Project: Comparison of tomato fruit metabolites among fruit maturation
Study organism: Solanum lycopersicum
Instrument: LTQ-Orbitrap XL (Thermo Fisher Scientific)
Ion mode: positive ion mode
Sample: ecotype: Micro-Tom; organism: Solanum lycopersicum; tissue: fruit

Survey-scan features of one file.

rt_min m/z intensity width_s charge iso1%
57.64 415.282 4.0e4 39 - -
57.67 350.326 2.3e5 39 1 21
57.71 102.091 3.3e5 31 - -
57.71 378.358 4.7e4 39 1 26
57.71 334.303 3.9e4 35 - -
57.84 107.070 4.6e4 43 - -
57.90 268.263 1.8e5 23 - -
57.93 280.263 1.2e5 37 - -
58.16 235.174 4.0e4 56 - -
58.22 102.091 3.2e5 10 - -
58.76 102.091 3.0e5 34 - -
58.96 435.394 6.3e4 20 1 28
59.03 235.184 5.9e4 22 - -
59.06 804.604 8.2e4 46 - -
59.40 235.176 6.1e4 44 - -
59.43 235.185 6.7e4 72 - -
59.49 760.578 2.3e5 47 1 39
59.49 124.015 5.5e4 2348 - -
59.56 102.091 2.9e5 37 - -
59.77 674.532 4.6e4 42 1 18
59.83 235.176 4.3e4 15 - -
59.86 353.324 1.3e5 29 1 9
59.86 655.499 6.2e4 42 1 37
59.86 630.506 5.6e4 45 - -
60.02 629.503 2.9e5 49 - -
60.20 611.473 7.1e4 47 1 34
60.20 480.157 3.9e4 19 - -
60.23 585.477 3.3e5 45 - -
60.23 463.130 1.2e5 21 1 8
60.23 445.120 6.0e4 18 1 24
60.23 649.429 5.4e4 47 - -
60.28 327.201 7.7e4 52 - -
60.31 605.402 5.6e4 45 - -
60.31 371.227 5.4e4 47 - -
60.31 586.480 5.2e4 45 - -
60.37 567.447 9.9e4 41 1 30
60.52 523.420 9.7e4 45 1 28
60.55 561.376 5.8e4 52 - -
60.58 235.177 5.0e4 13 - -
60.80 283.175 1.3e5 56 - -
